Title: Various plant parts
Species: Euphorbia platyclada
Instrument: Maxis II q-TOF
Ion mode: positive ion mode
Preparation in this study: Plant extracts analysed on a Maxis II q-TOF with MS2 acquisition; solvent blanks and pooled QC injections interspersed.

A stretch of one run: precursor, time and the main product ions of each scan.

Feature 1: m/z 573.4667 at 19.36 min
Ion m/z | 123.115 | 161.132 | 173.130 | 175.147 | 187.144 | 199.147 | 201.163 | 205.196 | 213.160 | 245.222 | 343.262 | 405.348 | 406.352 | 573.465
I(rel) | 8 | 12 | 7 | 28 | 6 | 9 | 9 | 9 | 7 | 11 | 12 | 100 | 14 | 15

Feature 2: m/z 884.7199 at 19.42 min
Ion m/z | 95.084 | 109.100 | 251.197 | 313.272 | 465.391 | 491.366 | 495.399 | 496.405 | 507.363 | 547.467 | 559.432 | 563.460 | 799.678 | 884.710
I(rel) | 26 | 19 | 23 | 18 | 18 | 20 | 100 | 20 | 24 | 66 | 27 | 39 | 30 | 85

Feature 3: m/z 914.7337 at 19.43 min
Ion m/z | 95.085 | 147.042 | 161.134 | 239.235 | 313.271 | 491.372 | 495.404 | 507.407 | 543.441 | 547.468 | 559.438 | 563.460 | 799.684 | 914.725
I(rel) | 41 | 30 | 30 | 42 | 59 | 46 | 68 | 100 | 32 | 82 | 32 | 94 | 46 | 72

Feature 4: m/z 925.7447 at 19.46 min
Ion m/z | 95.085 | 102.109 | 147.045 | 177.164 | 189.169 | 203.177 | 421.348 | 437.327 | 451.309 | 453.315 | 455.348 | 475.302 | 485.317 | 925.754
I(rel) | 32 | 17 | 21 | 17 | 19 | 33 | 22 | 28 | 22 | 22 | 26 | 24 | 18 | 100

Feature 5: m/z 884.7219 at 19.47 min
Ion m/z | 95.084 | 251.198 | 313.271 | 465.390 | 491.367 | 495.399 | 496.404 | 507.363 | 543.435 | 547.465 | 559.429 | 563.461 | 799.675 | 884.712
I(rel) | 14 | 22 | 17 | 16 | 25 | 100 | 19 | 27 | 16 | 64 | 26 | 46 | 34 | 70

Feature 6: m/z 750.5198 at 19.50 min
Ion m/z | 88.075 | 88.111 | 663.451 | 664.412 | 664.456 | 750.523
I(rel) | 100 | 5 | 39 | 5 | 6 | 40

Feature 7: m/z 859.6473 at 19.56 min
Ion m/z | 147.043 | 148.046 | 161.133 | 177.164 | 189.163 | 191.177 | 203.175 | 217.192 | 401.261 | 419.274 | 441.369 | 442.371
I(rel) | 100 | 5 | 5 | 6 | 5 | 9 | 13 | 6 | 4 | 27 | 37 | 5

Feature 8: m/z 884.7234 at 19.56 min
Ion m/z | 95.085 | 239.233 | 251.198 | 313.271 | 481.385 | 491.368 | 495.401 | 507.366 | 543.433 | 547.468 | 559.432 | 563.462 | 799.675 | 884.714
I(rel) | 27 | 29 | 27 | 30 | 28 | 35 | 100 | 42 | 23 | 80 | 37 | 52 | 34 | 62

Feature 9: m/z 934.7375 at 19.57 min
Ion m/z | 81.070 | 93.070 | 95.085 | 107.085 | 109.099 | 133.099 | 147.114 | 149.130 | 159.114 | 259.200 | 261.215 | 275.199 | 313.267 | 507.396
I(rel) | 55 | 50 | 77 | 51 | 72 | 75 | 98 | 58 | 52 | 84 | 86 | 100 | 61 | 96

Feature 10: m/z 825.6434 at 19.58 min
Ion m/z | 109.101 | 147.042 | 163.149 | 189.161 | 191.177 | 203.179 | 217.194 | 245.223 | 407.363 | 408.367 | 419.275
I(rel) | 17 | 100 | 5 | 7 | 5 | 8 | 7 | 5 | 31 | 4 | 23

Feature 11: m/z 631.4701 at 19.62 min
Ion m/z | 121.101 | 123.116 | 147.043 | 179.176 | 191.105 | 209.115 | 217.156 | 217.196 | 259.205 | 315.268 | 405.350 | 406.353 | 423.360 | 424.367
I(rel) | 15 | 22 | 48 | 15 | 22 | 46 | 21 | 16 | 15 | 15 | 69 | 17 | 100 | 17

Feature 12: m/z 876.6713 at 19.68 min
Ion m/z | 147.043 | 148.046 | 401.260 | 419.276 | 420.277 | 441.367
I(rel) | 100 | 5 | 5 | 36 | 5 | 14

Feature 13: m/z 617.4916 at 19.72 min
Ion m/z | 95.084 | 107.049 | 109.099 | 135.117 | 147.041 | 147.111 | 149.129 | 177.127 | 189.161 | 191.176 | 215.175 | 217.192 | 423.359 | 424.355
I(rel) | 16 | 13 | 18 | 14 | 34 | 13 | 20 | 20 | 18 | 100 | 17 | 14 | 67 | 12

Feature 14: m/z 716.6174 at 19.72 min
Ion m/z | 111.079 | 123.116 | 165.125 | 179.139 | 191.181 | 205.191 | 385.342 | 385.409 | 386.347 | 716.612
I(rel) | 6 | 4 | 6 | 5 | 4 | 18 | 100 | 4 | 11 | 5

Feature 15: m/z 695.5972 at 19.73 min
Ion m/z | 95.084 | 109.100 | 135.113 | 143.103 | 189.159 | 191.177 | 215.175 | 217.191 | 219.170 | 233.184 | 397.373 | 423.355 | 505.423 | 695.594
I(rel) | 8 | 11 | 11 | 8 | 8 | 100 | 8 | 16 | 8 | 14 | 14 | 17 | 12 | 33

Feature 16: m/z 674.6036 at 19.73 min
Ion m/z | 111.081 | 179.141 | 205.194 | 385.342 | 386.344
I(rel) | 5 | 4 | 10 | 100 | 18

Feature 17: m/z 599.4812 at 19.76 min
Ion m/z | 95.085 | 109.101 | 123.117 | 161.130 | 173.128 | 175.146 | 199.146 | 201.161 | 245.223 | 369.273 | 405.347 | 406.348 | 409.377 | 599.474
I(rel) | 9 | 8 | 9 | 11 | 13 | 30 | 12 | 8 | 13 | 9 | 100 | 17 | 12 | 14

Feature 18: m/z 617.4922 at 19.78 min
Ion m/z | 123.115 | 147.042 | 149.131 | 177.125 | 179.177 | 191.178 | 201.161 | 217.156 | 235.204 | 405.347 | 406.348 | 423.357 | 424.362 | 617.489
I(rel) | 14 | 14 | 10 | 10 | 16 | 17 | 18 | 14 | 9 | 62 | 10 | 100 | 16 | 10

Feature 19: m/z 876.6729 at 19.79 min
Ion m/z | 147.042 | 148.046 | 205.190 | 419.274 | 420.274 | 423.356 | 424.361
I(rel) | 100 | 5 | 4 | 42 | 6 | 33 | 8

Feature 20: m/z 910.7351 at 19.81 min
Ion m/z | 93.069 | 95.086 | 109.101 | 161.131 | 313.272 | 464.223 | 465.393 | 467.367 | 495.398 | 507.401 | 547.464 | 563.462 | 825.699 | 910.726
I(rel) | 36 | 50 | 40 | 27 | 37 | 30 | 26 | 99 | 43 | 52 | 100 | 74 | 35 | 29

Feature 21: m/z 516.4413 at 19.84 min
Ion m/z | 221.118 | 233.113 | 234.116 | 499.408 | 500.416
I(rel) | 11 | 67 | 8 | 100 | 18

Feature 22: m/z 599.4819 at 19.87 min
Ion m/z | 109.099 | 123.115 | 161.131 | 173.129 | 175.147 | 191.178 | 199.146 | 205.190 | 213.163 | 245.224 | 405.348 | 406.352 | 409.380 | 443.382
I(rel) | 10 | 12 | 14 | 10 | 24 | 10 | 14 | 12 | 10 | 12 | 100 | 14 | 11 | 10

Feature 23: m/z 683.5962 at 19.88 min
Ion m/z | 95.083 | 111.078 | 147.044 | 148.045 | 149.131 | 165.128 | 205.195 | 219.206 | 237.217 | 255.227 | 385.342 | 386.345 | 411.356
I(rel) | 7 | 6 | 31 | 8 | 4 | 4 | 7 | 7 | 12 | 24 | 100 | 17 | 13

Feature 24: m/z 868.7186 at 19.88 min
Ion m/z | 81.070 | 109.101 | 313.272 | 481.381 | 491.364 | 495.395 | 496.397 | 547.467 | 548.481 | 563.458 | 633.530 | 747.610 | 799.669 | 815.674
I(rel) | 17 | 17 | 26 | 22 | 29 | 100 | 21 | 60 | 20 | 18 | 15 | 20 | 40 | 17

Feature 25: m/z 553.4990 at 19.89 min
Ion m/z | 109.101 | 115.075 | 135.117 | 143.107 | 181.120 | 189.164 | 191.178 | 203.176 | 217.194 | 233.189 | 251.198 | 349.299 | 363.318 | 553.497
I(rel) | 11 | 11 | 8 | 24 | 15 | 7 | 100 | 10 | 12 | 8 | 18 | 7 | 14 | 53

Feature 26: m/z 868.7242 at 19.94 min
Ion m/z | 491.369 | 495.400 | 496.403 | 505.387 | 509.413 | 543.436 | 547.467 | 548.469 | 559.431 | 577.439 | 729.598 | 799.675 | 800.681 | 815.668
I(rel) | 41 | 100 | 21 | 18 | 20 | 12 | 89 | 17 | 23 | 13 | 13 | 52 | 16 | 16

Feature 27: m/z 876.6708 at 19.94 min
Ion m/z | 147.043 | 148.045 | 191.177 | 205.194 | 245.221 | 419.275 | 420.279 | 423.359 | 441.371 | 841.628
I(rel) | 100 | 5 | 4 | 6 | 4 | 27 | 5 | 14 | 11 | 8

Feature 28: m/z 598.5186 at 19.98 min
Ion m/z | 109.100 | 149.129 | 155.104 | 161.131 | 173.114 | 175.145 | 189.162 | 199.146 | 203.181 | 205.192 | 229.190 | 405.345 | 409.377 | 410.380
I(rel) | 24 | 9 | 32 | 9 | 81 | 18 | 10 | 10 | 13 | 17 | 22 | 47 | 100 | 20

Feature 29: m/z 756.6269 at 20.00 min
Ion m/z | 95.084 | 135.112 | 163.146 | 203.176 | 317.280 | 393.345 | 395.361 | 396.364 | 397.374 | 407.359 | 409.376 | 411.354 | 412.355 | 425.369
I(rel) | 13 | 10 | 10 | 12 | 14 | 19 | 67 | 12 | 18 | 18 | 10 | 100 | 10 | 12

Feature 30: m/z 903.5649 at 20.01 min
Ion m/z | 147.042 | 460.214 | 515.232 | 519.228 | 520.234 | 521.236 | 547.264 | 575.247 | 593.264 | 605.265 | 606.273 | 607.270 | 635.288 | 886.540
I(rel) | 15 | 7 | 7 | 11 | 52 | 11 | 7 | 29 | 8 | 12 | 100 | 20 | 7 | 14

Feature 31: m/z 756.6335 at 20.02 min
Ion m/z | 109.098 | 123.114 | 137.129 | 149.129 | 279.227 | 317.276 | 393.350 | 395.358 | 397.375 | 407.357 | 409.370 | 411.354 | 412.365 | 425.366
I(rel) | 19 | 21 | 21 | 22 | 20 | 19 | 30 | 100 | 32 | 32 | 21 | 91 | 20 | 20

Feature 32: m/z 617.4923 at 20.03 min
Ion m/z | 109.099 | 123.114 | 149.129 | 177.120 | 179.174 | 195.133 | 201.158 | 205.191 | 215.175 | 217.153 | 219.171 | 405.341 | 423.352 | 424.359
I(rel) | 10 | 11 | 16 | 15 | 24 | 16 | 18 | 14 | 10 | 13 | 11 | 49 | 100 | 24

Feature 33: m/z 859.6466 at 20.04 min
Ion m/z | 147.042 | 148.045 | 419.275 | 441.366
I(rel) | 100 | 5 | 28 | 12
